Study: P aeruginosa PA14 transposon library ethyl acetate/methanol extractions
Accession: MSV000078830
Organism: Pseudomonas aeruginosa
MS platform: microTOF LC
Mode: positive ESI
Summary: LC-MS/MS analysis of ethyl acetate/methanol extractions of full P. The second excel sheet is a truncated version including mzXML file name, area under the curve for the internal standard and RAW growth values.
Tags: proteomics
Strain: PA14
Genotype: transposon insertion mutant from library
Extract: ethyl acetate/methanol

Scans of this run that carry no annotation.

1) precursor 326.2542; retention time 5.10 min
(324.2344, 100);(172.0764, 74);(184.0771, 33);(159.0691, 33);(198.0927, 30);(173.0814, 22);(185.0832, 16);(186.0914, 10);(160.0746, 8);(199.0952, 7);(161.0863, 6);(182.0955, 6);(180.0489, 5);(213.1163, 4);(222.1142, 4);(224.1136, 4);(212.1070, 4);(183.0618, 4)

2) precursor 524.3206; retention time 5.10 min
(381.2635, 100);(357.1897, 95);(211.1316, 74);(183.0929, 26);(221.0404, 24);(187.0587, 23);(331.1401, 22);(410.1786, 21);(110.9753, 20);(177.0036, 19);(171.0589, 19);(185.0145, 19);(263.0444, 18);(245.0359, 17);(271.1318, 17);(159.0107, 17);(161.0316, 17);(235.0943, 17)

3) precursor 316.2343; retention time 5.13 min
(316.2306, 100);(314.2151, 45);(159.0688, 33);(175.0644, 18);(172.0756, 12);(162.0557, 11);(176.0685, 9);(186.0948, 9);(188.0718, 8);(160.0752, 7);(147.0723, 4);(146.0643, 4);(158.0624, 4);(173.0884, 4);(189.0795, 3);(174.0551, 3);(202.0849, 3);(227.0914, 3)

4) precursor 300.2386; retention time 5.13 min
(298.2183, 100);(184.0776, 36);(159.0681, 35);(185.0838, 27);(172.0763, 21);(186.0875, 13);(168.0841, 8);(175.0673, 8);(173.0868, 7);(160.0715, 5);(188.0714, 4);(272.0461, 4);(147.0722, 4);(202.0820, 4);(199.1007, 3);(217.0709, 3);(118.0685, 3);(139.8581, 3)

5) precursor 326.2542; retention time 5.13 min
(324.2336, 100);(172.0769, 56);(198.0939, 32);(159.0700, 29);(185.0854, 21);(173.0841, 20);(184.0783, 19);(199.1003, 10);(186.0929, 9);(183.0716, 9);(225.1170, 6);(160.0714, 5);(200.1117, 4);(196.1517, 3);(170.0581, 3);(211.0988, 3)

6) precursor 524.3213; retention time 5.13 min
(381.2607, 100);(357.1855, 59);(211.1340, 56);(409.1818, 32);(187.0559, 29);(391.1575, 27);(245.1190, 23);(169.0448, 21);(263.1006, 21);(245.0392, 19);(227.0936, 19);(171.1343, 17);(392.1667, 16);(331.1452, 16);(287.1255, 15);(358.1986, 15);(209.0882, 15);(179.0194, 14)

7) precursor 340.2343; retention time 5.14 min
(340.2298, 100);(159.0740, 51);(184.0773, 43);(198.0876, 36);(172.0760, 31);(212.1129, 30);(183.0676, 27);(186.0605, 26);(324.2375, 25);(244.1420, 21);(158.0610, 20);(200.0737, 20);(160.0729, 18);(145.0539, 17);(185.0857, 15);(196.0825, 15);(240.2300, 15);(199.0959, 15)

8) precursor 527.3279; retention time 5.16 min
(381.2616, 100);(357.1902, 83);(211.1340, 49);(358.1913, 17);(245.1069, 16);(212.1365, 15);(382.2706, 11);(229.1402, 10);(287.1183, 10);(263.1197, 9);(169.0474, 8);(85.0296, 8);(409.1923, 6);(181.0630, 5);(187.0633, 5);(396.2281, 5);(259.0833, 5);(324.1254, 5)

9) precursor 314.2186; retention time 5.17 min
(314.2146, 100);(175.0635, 30);(146.0623, 18);(188.0720, 17);(312.2014, 14);(245.1103, 14);(189.0727, 11);(176.0735, 9);(263.1132, 9);(227.1048, 9);(159.0673, 7);(98.9707, 6);(200.0744, 6);(265.1244, 5);(199.0621, 5);(203.0853, 5);(209.0891, 4);(172.0745, 4)

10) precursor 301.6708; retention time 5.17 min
(159.0680, 100);(299.2235, 49);(172.0785, 42);(186.0591, 33);(173.0760, 33);(175.0663, 31);(214.0865, 23);(200.0718, 21);(184.0824, 20);(93.0569, 19);(202.0814, 19);(188.0769, 17);(185.0939, 16);(270.1879, 16);(237.0823, 15);(245.1086, 14);(288.1952, 14);(203.0308, 14)

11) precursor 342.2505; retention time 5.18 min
(159.0671, 100);(186.0903, 97);(172.0811, 95);(158.0626, 62);(175.0585, 56);(198.0900, 50);(226.1123, 49);(183.0670, 47);(185.0870, 46);(340.2311, 45);(224.1135, 39);(143.0036, 38);(176.0635, 38);(324.2455, 38);(170.1015, 34);(199.0903, 34);(323.3455, 34);(188.0769, 33)

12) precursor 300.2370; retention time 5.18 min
(298.2177, 100);(300.2326, 98);(159.0678, 38);(160.0785, 20);(185.0824, 20);(184.0754, 18);(175.0614, 17);(172.0754, 11);(198.0932, 10);(158.0662, 8);(233.1047, 8);(156.0716, 7);(168.0792, 7);(214.0816, 7);(161.8089, 7);(186.0773, 7);(226.1218, 6);(221.1084, 6)

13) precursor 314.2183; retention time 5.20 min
(175.0634, 100);(146.0612, 96);(245.1077, 72);(188.0712, 47);(263.1185, 47);(209.0793, 28);(174.0587, 27);(312.1986, 26);(203.0312, 23);(189.0668, 21);(186.0556, 21);(176.0692, 21);(227.0985, 19);(159.0695, 19);(201.0746, 17);(199.0629, 16);(158.9969, 16);(203.0900, 16)

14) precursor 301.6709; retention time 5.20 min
(159.0674, 100);(175.0621, 54);(186.0587, 48);(172.0782, 39);(146.0607, 32);(173.0819, 25);(160.0701, 21);(184.0770, 20);(191.0162, 20);(199.0656, 20);(239.0980, 20);(185.1075, 18);(298.2245, 18);(181.0284, 17);(118.0749, 16);(188.0677, 16);(200.0836, 16);(299.2531, 16)

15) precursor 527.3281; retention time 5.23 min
(381.2607, 100);(357.1871, 69);(211.1358, 67);(382.2597, 28);(187.0623, 20);(85.0294, 16);(358.1808, 15);(185.0034, 9);(169.0514, 8);(209.0841, 8);(245.0875, 7);(276.0969, 6);(337.1395, 6);(177.0201, 6);(373.2134, 6);(469.8001, 6);(269.1243, 6);(519.3551, 6)

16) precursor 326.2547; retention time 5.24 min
(326.2499, 100);(324.2335, 55);(172.0784, 32);(198.0926, 24);(184.0776, 17);(159.0700, 14);(173.0845, 9);(185.0819, 7);(186.0923, 7);(199.1003, 6);(160.0745, 5);(210.0955, 3);(183.0717, 3);(200.1015, 2)

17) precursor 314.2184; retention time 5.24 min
(175.0641, 100);(263.1187, 90);(245.1093, 70);(227.0985, 49);(203.0197, 44);(147.0692, 41);(186.0580, 38);(176.0702, 36);(209.0857, 29);(312.2141, 27);(189.0783, 26);(188.0722, 23);(221.1059, 21);(202.0968, 20);(200.1039, 19);(159.0673, 19);(203.0823, 17);(151.9895, 16)

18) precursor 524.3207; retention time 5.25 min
(381.2577, 100);(357.1902, 75);(211.1326, 36);(409.1748, 30);(263.0401, 30);(171.1373, 21);(305.1245, 21);(221.0320, 19);(85.0286, 18);(135.1180, 18);(158.9993, 18);(187.0600, 17);(287.1075, 16);(323.1385, 16);(317.1284, 15);(153.1267, 14);(177.0010, 12);(145.0149, 12)

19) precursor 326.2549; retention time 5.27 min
(172.0770, 100);(324.2349, 71);(159.0688, 35);(198.0909, 28);(184.0777, 23);(173.0850, 16);(185.0847, 16);(186.0875, 10);(199.0965, 10);(210.0908, 9);(160.0755, 8);(214.1201, 6);(200.1105, 4);(212.1071, 4);(190.0344, 4);(224.1126, 4);(240.1441, 3);(145.0475, 3)

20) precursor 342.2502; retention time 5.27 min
(159.0697, 100);(172.0764, 53);(324.2343, 39);(186.0942, 38);(175.0646, 29);(240.2330, 26);(200.1109, 26);(158.0667, 25);(174.0566, 22);(188.0613, 18);(161.0798, 17);(244.1326, 17);(176.0667, 16);(198.0843, 13);(185.0123, 12);(184.0685, 11);(214.1263, 11);(185.0816, 10)

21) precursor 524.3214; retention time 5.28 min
(357.1896, 100);(381.2639, 85);(211.1299, 48);(245.1022, 15);(287.1167, 15);(415.2366, 12);(409.1826, 12);(171.1351, 12);(269.0990, 11);(382.2664, 11);(305.1274, 10);(169.0555, 9);(263.1133, 9);(245.0329, 9);(153.1233, 9);(323.1317, 9);(187.0596, 8);(182.9977, 8)

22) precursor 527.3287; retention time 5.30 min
(381.2610, 100);(357.1874, 86);(211.1320, 53);(382.2615, 15);(187.0584, 9);(358.1909, 9);(415.2364, 8);(245.1037, 8);(212.1396, 8);(98.9768, 6);(227.0969, 6);(263.1148, 6);(169.0488, 6);(263.0564, 5);(177.0048, 5);(305.1260, 5);(317.1327, 5);(281.1257, 5)

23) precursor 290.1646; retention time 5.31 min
(288.1978, 100);(175.0649, 38);(188.0760, 11);(176.0711, 9);(227.0879, 7);(209.0874, 6);(263.1097, 5);(245.1083, 5);(227.1576, 4);(189.0778, 4);(85.0352, 4);(162.0518, 4);(203.0819, 4);(221.1104, 4)

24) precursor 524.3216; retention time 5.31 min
(381.2609, 100);(357.1901, 65);(211.1315, 57);(317.1313, 26);(171.1418, 24);(263.1195, 24);(287.1209, 18);(433.2443, 17);(305.1296, 16);(169.0492, 16);(245.0353, 16);(187.0619, 15);(245.1069, 15);(185.0113, 14);(415.2365, 12);(329.1320, 10);(349.1708, 10);(111.1160, 10)

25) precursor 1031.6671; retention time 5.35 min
(527.3179, 100);(528.3243, 37);(357.1975, 13);(381.2646, 10);(529.3115, 9);(530.3238, 9);(161.1283, 6);(211.1318, 6);(635.7473, 5);(382.2942, 5);(545.3100, 5);(293.1391, 5);(357.3257, 4);(499.2894, 4);(526.2343, 4);(358.0163, 4);(608.3264, 3);(169.0471, 3)

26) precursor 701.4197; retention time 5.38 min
(701.4127, 100);(409.2910, 54);(315.1078, 35);(556.3575, 26);(357.1864, 25);(503.2501, 22);(555.3489, 16);(333.1192, 16);(263.0417, 14);(211.1321, 13);(316.1087, 11);(391.1698, 10);(186.0546, 8);(407.2795, 8);(531.2789, 8);(381.2491, 8);(393.1262, 7);(532.2736, 7)

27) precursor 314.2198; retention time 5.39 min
(175.0638, 100);(188.0689, 67);(227.0994, 44);(170.0960, 34);(147.0643, 31);(312.2070, 30);(189.0737, 27);(245.1111, 27);(186.0546, 27);(200.0775, 27);(160.0787, 25);(209.0918, 21);(185.0758, 20);(174.0473, 15);(146.0607, 15);(201.0771, 15);(116.9835, 14);(159.0641, 14)

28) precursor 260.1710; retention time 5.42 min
(175.0643, 100);(146.0609, 12);(147.0685, 11);(186.0546, 9);(188.0717, 8);(176.0721, 7);(159.0668, 7);(258.1467, 7);(189.0790, 6);(119.0467, 5);(161.0476, 5);(174.0478, 5);(130.0673, 5);(202.0872, 5);(170.0810, 5);(218.0669, 5);(102.0441, 4);(204.1038, 4)

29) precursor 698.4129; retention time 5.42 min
(315.1064, 100);(409.2881, 90);(503.2484, 53);(263.0467, 49);(589.3289, 41);(333.1200, 33);(537.2222, 29);(129.0593, 26);(203.0352, 24);(555.3463, 22);(245.0333, 20);(331.1414, 20);(391.1528, 19);(85.0333, 18);(519.2018, 18);(221.0332, 17);(391.0774, 15);(409.1889, 15)

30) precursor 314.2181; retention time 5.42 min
(175.0627, 100);(188.0732, 68);(146.0625, 60);(174.0624, 31);(186.0652, 31);(312.1984, 29);(244.1314, 20);(161.0395, 19);(258.1606, 19);(163.0598, 18);(214.0942, 18);(202.0820, 17);(184.0772, 16);(154.0634, 15);(147.0563, 14);(312.3682, 14);(212.0922, 13);(176.0722, 12)

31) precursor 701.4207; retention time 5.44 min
(701.4150, 100);(409.2943, 71);(315.1049, 39);(555.3500, 30);(503.2462, 24);(211.1307, 21);(410.3006, 13);(556.3556, 13);(333.1146, 10);(171.0672, 10);(85.0295, 8);(329.1247, 8);(531.2739, 7);(510.3171, 7);(411.2977, 7);(357.1943, 7);(304.1876, 6);(316.1145, 6)

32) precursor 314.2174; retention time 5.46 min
(314.2156, 100);(175.0652, 53);(188.0753, 23);(186.0491, 21);(146.0625, 19);(187.0642, 15);(312.1985, 12);(174.0509, 11);(92.9893, 10);(176.0634, 10);(199.8374, 9);(158.0606, 8);(270.1773, 8);(162.0522, 8);(167.9965, 7);(147.0795, 7);(273.1399, 7);(128.9821, 6)

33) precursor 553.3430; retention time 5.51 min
(553.3382, 100);(357.1921, 72);(407.2766, 53);(211.1341, 31);(169.0517, 16);(317.1290, 16);(409.2852, 15);(273.0661, 11);(385.2116, 11);(397.2436, 10);(270.1851, 10);(181.1573, 9);(229.1317, 8);(246.0974, 8);(227.1293, 8);(288.1951, 7);(500.1877, 7);(130.0629, 7)

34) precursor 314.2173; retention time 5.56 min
(314.2127, 100);(188.0741, 44);(175.0620, 39);(186.0565, 14);(312.2068, 11);(176.0717, 10);(174.0637, 10);(200.0715, 10);(162.0602, 10);(290.8085, 10);(133.0529, 8);(170.0681, 8);(185.0095, 7);(187.0671, 7);(173.0736, 6);(189.0701, 6);(221.9334, 6);(198.1020, 6)

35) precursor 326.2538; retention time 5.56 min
(184.0764, 100);(172.0712, 93);(159.0669, 74);(185.0887, 55);(221.1055, 54);(271.1208, 40);(263.1100, 30);(148.0240, 28);(198.1020, 28);(273.1404, 28);(186.0900, 27);(175.0245, 26);(140.9906, 24);(245.1036, 24);(185.0123, 24);(174.0393, 23);(200.1076, 22);(203.0981, 22)

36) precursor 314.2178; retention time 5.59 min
(175.0654, 100);(188.0769, 99);(189.0768, 64);(176.0681, 64);(174.0533, 47);(203.0913, 36);(216.0946, 31);(132.0402, 28);(154.0634, 28);(230.1264, 28);(199.0811, 27);(146.0608, 25);(177.0712, 24);(188.9869, 22);(186.0577, 21);(204.0217, 20);(273.1818, 20);(155.0142, 19)

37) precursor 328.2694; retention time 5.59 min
(328.2664, 100);(326.2544, 40);(172.0813, 14);(271.1227, 12);(159.0686, 11);(289.1345, 11);(185.0833, 10);(227.0965, 10);(305.1233, 9);(184.0758, 9);(98.9769, 8);(245.0955, 8);(129.0327, 7);(85.0320, 7);(189.0394, 7);(185.0123, 7);(146.0531, 7);(263.1247, 7)

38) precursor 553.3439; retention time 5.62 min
(553.3379, 100);(211.1318, 66);(357.1914, 48);(407.2791, 46);(408.2871, 16);(187.0571, 13);(409.2942, 12);(212.1381, 12);(358.1947, 10);(305.1269, 9);(263.0416, 6);(409.1804, 6);(245.0409, 6);(287.1223, 6);(177.0097, 5);(169.0530, 5);(239.1621, 5);(253.1225, 5)

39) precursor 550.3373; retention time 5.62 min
(407.2773, 100);(357.1915, 79);(211.1321, 49);(281.1299, 40);(245.1086, 27);(287.1157, 27);(129.0546, 25);(85.0296, 24);(203.0235, 23);(409.1776, 21);(191.0255, 20);(358.1980, 20);(263.0453, 18);(203.1092, 17);(399.2361, 17);(169.0474, 16);(253.1111, 16);(441.2500, 16)

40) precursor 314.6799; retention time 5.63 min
(175.0618, 100);(186.0606, 85);(188.0711, 76);(312.1996, 69);(146.0598, 57);(189.0821, 56);(159.0720, 42);(296.3332, 36);(176.0720, 34);(219.0565, 29);(174.0600, 26);(116.9972, 24);(201.0829, 22);(197.0809, 19);(183.0725, 16);(272.2033, 16);(215.0935, 16);(230.1364, 16)

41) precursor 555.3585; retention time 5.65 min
(555.3502, 100);(211.1314, 70);(409.2910, 66);(357.1898, 50);(553.3309, 44);(407.2751, 36);(237.1514, 28);(385.2133, 26);(410.2911, 13);(408.2864, 13);(239.1675, 12);(263.0476, 12);(313.1002, 12);(220.1231, 9);(315.1676, 9);(414.2204, 9);(221.1362, 8);(383.2094, 8)

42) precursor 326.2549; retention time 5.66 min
(184.0758, 100);(159.0662, 78);(273.1381, 67);(172.0728, 62);(185.0863, 62);(186.0898, 50);(255.1274, 50);(221.1012, 39);(160.0780, 38);(245.1127, 35);(85.0293, 28);(193.0919, 24);(167.0226, 22);(253.9173, 19);(229.1505, 18);(173.0866, 18);(227.0868, 18);(231.1181, 18)

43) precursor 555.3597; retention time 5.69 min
(357.1865, 100);(409.2890, 93);(211.1329, 49);(239.1659, 45);(187.0578, 31);(169.0467, 27);(286.1898, 17);(410.3000, 16);(553.3461, 16);(411.2312, 13);(408.2685, 13);(385.2154, 12);(407.2804, 12);(371.1960, 10);(305.1154, 9);(359.1743, 9);(241.0530, 8);(409.1576, 8)

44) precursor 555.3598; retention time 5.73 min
(211.1315, 100);(409.2950, 99);(357.1928, 66);(410.2914, 33);(385.2260, 32);(239.1630, 28);(553.3257, 16);(169.0472, 14);(230.1458, 13);(407.2678, 11);(313.0994, 11);(321.0227, 10);(98.9770, 10);(383.2307, 9);(221.1123, 9);(340.2133, 9);(298.2800, 9);(305.1304, 9)

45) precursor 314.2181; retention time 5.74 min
(188.0686, 100);(175.0655, 96);(146.0596, 90);(176.0718, 70);(172.0801, 57);(159.0681, 56);(228.0041, 48);(312.3681, 48);(168.0047, 43);(90.9780, 42);(162.0521, 42);(260.0690, 42);(188.9606, 39);(200.0716, 39);(290.0699, 36);(186.0511, 34);(143.0034, 32);(147.0640, 32)

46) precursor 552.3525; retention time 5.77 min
(409.2976, 100);(357.1912, 74);(239.1560, 39);(211.1402, 35);(169.0552, 31);(263.0384, 31);(245.0393, 31);(270.1766, 26);(98.9767, 26);(285.1940, 23);(317.0146, 21);(121.0998, 21);(409.1609, 19);(167.0169, 19);(229.1408, 19);(391.1506, 19);(171.1417, 18);(195.0186, 18)

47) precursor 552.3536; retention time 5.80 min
(409.2908, 100);(357.1916, 70);(228.1098, 18);(385.2312, 17);(461.2838, 17);(98.9768, 16);(269.1093, 14);(296.1917, 14);(273.1364, 14);(211.1291, 13);(305.1251, 13);(182.1622, 13);(443.2771, 13);(187.0551, 12);(221.0321, 12);(153.1311, 12);(176.9947, 12);(226.1214, 12)

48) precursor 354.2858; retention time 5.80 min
(172.0803, 100);(186.0929, 95);(159.0735, 73);(214.1032, 48);(85.0294, 36);(228.1386, 34);(160.0736, 29);(173.0857, 29);(171.9266, 25);(229.0542, 25);(289.1476, 25)

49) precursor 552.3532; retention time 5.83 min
(211.1316, 100);(409.2937, 100);(357.1893, 89);(245.1047, 29);(239.1637, 23);(443.2636, 18);(221.0369, 16);(169.0485, 16);(263.0428, 16);(385.2257, 16);(273.1400, 15);(187.0599, 15);(171.1400, 14);(305.1258, 14);(153.1314, 12);(181.1597, 12);(281.1270, 12);(287.1238, 12)

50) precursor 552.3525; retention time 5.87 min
(409.2918, 100);(357.1867, 84);(187.0572, 48);(331.1362, 46);(177.0113, 43);(211.1343, 40);(239.1665, 40);(443.2642, 36);(385.2202, 32);(425.2516, 30);(410.2978, 29);(169.0467, 24);(409.1868, 24);(513.7912, 24);(109.1027, 22);(170.9998, 21);(391.1551, 21);(271.1200, 20)

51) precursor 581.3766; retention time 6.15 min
(436.3149, 100);(385.2130, 99);(435.2996, 75);(420.1885, 46);(228.0988, 43);(339.2242, 41);(355.1255, 38);(565.0098, 37);(563.3416, 36);(297.1342, 35);(172.0761, 31);(213.1053, 31);(239.1534, 30);(243.0851, 30);(437.3152, 30);(257.1868, 28);(240.1623, 25);(344.2318, 25)

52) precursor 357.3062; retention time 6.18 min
(172.0768, 100);(109.1027, 81);(355.2951, 79);(132.9937, 67);(185.0812, 67);(170.9332, 65);(81.0681, 63);(132.0472, 63);(95.0718, 56);(299.1825, 56);(159.0714, 51);(285.2046, 44)

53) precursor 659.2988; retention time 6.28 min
(581.2386, 100);(215.0560, 44);(229.0546, 32);(553.1232, 30);(582.2490, 28);(584.2570, 28);(657.3682, 28);(394.0867, 27)

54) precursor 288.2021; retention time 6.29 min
(186.0575, 100);(175.0646, 98);(286.1802, 94);(201.0775, 21);(187.0619, 18);(188.0728, 17);(159.0720, 13);(146.0591, 12);(132.0403, 11);(154.0477, 10);(183.0712, 10);(176.0665, 10);(200.0717, 10);(184.0883, 9);(147.0668, 8);(174.0479, 8);(177.0544, 8);(203.0853, 8)

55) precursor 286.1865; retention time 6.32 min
(186.0566, 100);(175.0608, 49);(146.0659, 16);(174.0560, 15);(188.0678, 11);(189.0718, 9);(147.0561, 7);(202.0820, 7);(162.0600, 7);(284.1620, 6);(200.0739, 5);(184.0826, 5);(168.0871, 5);(145.0533, 5);(176.0716, 4);(231.1232, 4);(244.1357, 4);(198.0985, 4)

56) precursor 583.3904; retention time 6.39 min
(385.2202, 100);(437.3201, 73);(438.3344, 45);(239.1656, 35);(386.2225, 25);(270.1868, 21);(305.7003, 21);(169.0425, 17);(401.9694, 16);(438.4543, 15);(489.3120, 15);(187.0590, 15);(211.1287, 15);(310.2865, 15);(368.3403, 14);(240.1772, 13);(267.1887, 13);(299.2155, 13)

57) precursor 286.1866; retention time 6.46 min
(286.1836, 100);(186.0570, 58);(175.0621, 41);(146.0607, 11);(188.0759, 11);(162.0444, 6);(193.0750, 6);(159.0698, 6);(202.0949, 6);(215.0938, 5);(177.0801, 5);(214.0854, 5);(176.0697, 5);(192.0932, 5);(147.0798, 5);(174.0522, 5);(200.0762, 4);(178.0484, 4)

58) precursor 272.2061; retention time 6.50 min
(159.0686, 100);(184.0789, 83);(198.0928, 82);(186.0592, 80);(172.0753, 72);(270.1901, 62);(185.0815, 45);(160.0781, 38);(174.0896, 29);(109.0829, 24);(188.0677, 22);(173.0986, 21);(147.8765, 19);(200.1345, 19);(175.0718, 17)

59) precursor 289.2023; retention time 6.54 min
(175.0628, 100);(287.1858, 67);(176.0651, 66);(146.0606, 64);(186.0534, 55);(188.0734, 42);(286.1789, 27);(147.0678, 27);(177.0540, 23);(159.0716, 22);(183.0665, 21);(158.0683, 19);(189.0798, 18);(249.1460, 18);(186.1234, 17);(198.0927, 15);(185.0814, 15);(187.0638, 15)

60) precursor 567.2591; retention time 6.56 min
(294.0653, 100);(265.2545, 75);(529.4989, 20);(247.2402, 19);(295.0692, 16);(283.2733, 14);(151.1475, 14);(107.0861, 14);(153.1290, 13);(266.2581, 12);(307.2737, 12);(266.0681, 11);(223.2071, 9);(199.1705, 9);(135.1191, 8);(190.1711, 8);(125.0952, 7);(157.1639, 7)

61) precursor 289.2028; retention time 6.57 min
(175.0627, 100);(289.1992, 66);(188.0674, 56);(186.0609, 25);(147.0689, 22);(287.1942, 19);(176.0653, 17);(286.1793, 16);(162.0536, 16);(184.0767, 14);(146.0604, 14);(130.0698, 12);(177.0680, 10);(187.0540, 10);(212.0374, 10);(159.0827, 9);(214.0842, 9);(286.2821, 9)

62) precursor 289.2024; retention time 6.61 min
(289.2007, 100);(175.0627, 99);(287.1849, 46);(146.0602, 44);(286.1805, 32);(188.0701, 27);(187.0555, 25);(186.0484, 21);(176.0661, 20);(147.0688, 15);(200.1113, 13);(159.0711, 13);(172.0765, 12);(189.0702, 12);(201.0727, 12);(174.0975, 10);(242.1921, 10);(198.1012, 9)

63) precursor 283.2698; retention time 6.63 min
(186.0534, 100);(175.0663, 30);(184.0732, 16);(174.0558, 14);(147.1178, 13);(188.0675, 10);(107.0882, 10);(205.1974, 10);(162.0517, 9)

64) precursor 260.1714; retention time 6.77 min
(175.0625, 100);(146.0614, 42);(188.0723, 33);(186.0576, 24);(172.0746, 21);(258.1485, 21);(189.0819, 17);(176.0635, 16);(147.0679, 14);(159.0948, 14);(198.0916, 13);(133.0520, 12);(214.1206, 11);(245.1066, 10);(148.0724, 10);(162.0590, 9);(198.9268, 8);(177.0869, 8)

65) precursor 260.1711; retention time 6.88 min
(175.0647, 100);(186.0601, 16);(190.0927, 15);(176.0667, 14);(146.0645, 10);(258.1610, 9);(130.0629, 9);(147.0694, 8);(188.0727, 8);(202.0964, 7);(159.0639, 6);(189.0803, 6)

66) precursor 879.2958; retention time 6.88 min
(471.1078, 100);(473.1037, 43);(172.1205, 34);(472.1082, 30);(474.1020, 13);(286.0316, 12);(493.5811, 6);(406.3404, 5);(287.0427, 5);(288.0378, 5);(173.1241, 5);(407.3175, 5);(395.1883, 4);(128.1421, 4);(475.0968, 4);(117.0661, 4);(270.0307, 4);(116.0585, 4)

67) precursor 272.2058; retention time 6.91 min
(272.2032, 100);(270.1846, 45);(184.0752, 30);(160.0697, 18);(175.0661, 16);(159.0703, 15);(173.0815, 12);(186.0587, 9);(145.0453, 8);(147.0712, 8);(154.0708, 8);(146.0526, 6);(170.0596, 6);(185.0724, 6);(254.9234, 5)

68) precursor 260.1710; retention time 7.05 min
(260.1687, 100);(175.0634, 81);(188.0726, 19);(176.0690, 17);(186.0607, 13);(146.0591, 11);(189.0799, 5);(258.1464, 4);(148.0790, 4);(147.0681, 4);(258.2847, 4);(131.0759, 4);(159.0726, 3)

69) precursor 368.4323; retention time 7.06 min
(324.3359, 100);(366.3884, 78);(268.2727, 65);(184.8859, 55);(149.1435, 51);(269.2708, 47);(329.2417, 41);(341.2267, 37)

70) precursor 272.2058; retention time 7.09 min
(272.2034, 100);(270.1962, 45);(185.0833, 43);(184.0801, 27);(172.0812, 25);(175.0638, 19);(159.0790, 17);(147.0724, 16);(173.0829, 11);(260.8108, 10);(235.9363, 10);(160.0710, 9);(158.0533, 8);(188.0688, 7);(174.0822, 7);(186.0863, 7);(214.1231, 7);(170.0606, 7)

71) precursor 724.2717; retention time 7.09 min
(683.2375, 100);(685.2360, 44);(684.2425, 36);(667.2084, 15);(415.1193, 14);(359.0515, 10);(669.2049, 9);(668.2058, 8);(686.2363, 8);(399.0694, 7);(433.1234, 6);(627.1635, 6);(361.0445, 5);(369.0744, 5);(629.1740, 4);(417.1176, 4);(333.0312, 3);(379.0501, 3)

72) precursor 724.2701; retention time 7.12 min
(683.2348, 100);(685.2348, 61);(684.2422, 24);(667.2041, 17);(359.0448, 14);(686.2386, 5);(629.1564, 5);(669.1967, 5);(627.1715, 5);(415.1039, 5);(721.3709, 5);(377.0526, 4);(433.1218, 4);(449.1281, 4);(335.0261, 4);(223.0610, 3);(399.0795, 3);(242.1982, 3)

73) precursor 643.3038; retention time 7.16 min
(643.2962, 100);(251.1633, 5);(310.1424, 5);(255.2356, 5);(260.1666, 4);(413.2666, 4);(375.1725, 4);(552.1953, 4);(153.1396, 4);(283.2612, 4);(301.1277, 4);(316.1769, 3);(224.0567, 3);(371.2351, 3);(376.1761, 3);(271.2057, 3);(306.2149, 3);(329.2295, 3)

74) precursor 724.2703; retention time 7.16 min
(683.2339, 100);(685.2322, 52);(684.2395, 33);(667.2008, 13);(686.2332, 12);(669.2157, 9);(359.0506, 6);(433.1155, 6);(417.1111, 4);(415.1174, 4);(399.0782, 4);(627.1707, 4);(449.1182, 3);(335.0257, 3);(687.2219, 3);(668.2109, 3)
